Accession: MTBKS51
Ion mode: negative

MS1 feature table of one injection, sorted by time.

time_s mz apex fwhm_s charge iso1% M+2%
1123 162.898 2.1e1 8 - - -
1123 156.904 1.0e1 4 - - -
1123 143.899 7.1e0 5 - - -
1123 178.849 5.1e0 4 - - -
1125 261.872 8.1e0 3 - - -
1125 105.937 7.1e0 2 - - -
1126 262.867 1.6e1 7 - - -
1126 178.851 7.1e0 4 - - -
1126 190.934 2.8e1 5 - - -
1126 352.857 1.4e1 5 - - -
1126 145.938 1.2e1 6 - - -
1126 334.781 1.1e1 3 - - -
1127 162.988 1.3e1 5 - - -
1127 150.915 9.1e0 8 - - -
1127 164.899 9.1e0 6 - - -
1127 112.991 5.1e0 7 - - -
1128 453.771 9.1e0 4 - - -
1128 570.723 8.1e0 7 - - -
1128 137.010 4.3e1 5 - - -
1129 162.895 2.2e1 4 - - -
1129 206.975 2.1e1 5 - - -
1130 156.899 1.3e1 6 - - -
1130 263.870 2.4e1 12 - - -
1130 161.898 1.3e1 3 - - -
1130 118.941 6.1e0 2 - - -
1130 104.930 6.1e0 4 - - -
1131 103.925 1.5e1 6 - - -
1131 100.933 6.1e0 5 - - -
1131 134.990 1.2e1 4 - - -
1132 469.784 1.4e1 5 - - -
1132 206.979 2.2e1 13 - - -
1133 218.873 1.6e1 4 - - -
1133 103.922 1.0e1 5 - - -
1134 173.878 2.3e1 13 - - -
1134 152.902 1.6e1 3 - - -
1134 307.858 1.6e1 9 - - -
1134 190.930 2.7e1 11 - - -
1134 116.932 2.1e1 16 - - -
1134 101.945 6.4e0 4 - - -
1135 162.895 1.8e1 5 - - -
1136 183.014 1.6e1 5 - - -
1137 217.870 1.9e1 5 - - -
1137 136.915 6.1e0 4 - - -
1138 262.863 2.2e1 5 - - -
1139 161.895 1.3e1 4 - - -
1139 162.899 2.1e1 2 - - -
1139 118.995 9.1e0 5 - - -
1139 180.904 6.1e0 6 - - -
1139 114.950 5.1e0 5 - - -
1139 421.789 5.1e0 5 - - -
1139 172.871 5.1e0 5 - - -
1140 453.775 9.1e0 5 - - -
1140 100.943 8.1e0 4 - - -
1141 162.895 1.9e1 7 - - -
1141 145.933 1.5e1 5 - - -
1141 307.866 1.3e1 6 - - -
1141 173.874 2.2e1 5 - - -
1141 146.902 1.0e1 5 - - -
1142 262.869 1.9e1 4 - - -
1142 164.904 1.0e1 6 - - -
1142 170.879 5.1e0 3 - - -
1143 156.897 1.2e1 6 - - -
1143 105.936 7.1e0 3 - - -
1143 190.885 8.1e0 4 - - -
1143 128.932 8.1e0 9 - - -
1144 103.921 1.7e1 7 - - -
1144 178.979 1.4e1 6 - - -
1145 160.897 1.3e1 8 - - -
1145 145.934 1.2e1 4 - - -
1145 143.903 5.1e0 7 - - -
1145 186.884 5.1e0 2 - - -
1146 206.976 1.6e1 3 - - -
1146 174.886 1.3e1 6 - - -
1146 191.929 6.1e0 4 - - -
1146 263.869 2.2e1 10 - - -
1146 174.880 1.1e1 6 - - -
1147 114.949 6.1e0 5 - - -
1148 262.865 1.7e1 4 - - -
1148 173.874 2.6e1 5 - - -
1149 152.903 9.1e0 9 - - -
1149 162.983 1.7e1 6 - - -
1149 101.942 8.1e0 5 - - -
1150 175.880 7.1e0 5 - - -
1151 453.778 7.1e0 3 - - -
1152 116.931 2.1e1 5 - - -
1152 105.939 8.1e0 3 - - -
1152 134.871 7.1e0 3 - - -
1155 117.933 5.1e0 6 - - -
1156 118.999 8.1e0 8 - - -
1157 103.920 1.3e1 5 - - -
1158 262.869 1.6e1 3 - - -
1158 172.868 7.1e0 5 - - -
1158 150.919 6.1e0 3 - - -
1160 118.995 7.9e0 5 - - -
1160 218.871 1.5e1 5 - - -
1161 190.937 1.3e1 8 - - -
1163 173.875 1.7e1 6 - - -
1166 116.933 2.0e1 6 - - -
1167 162.896 1.9e1 11 - - -
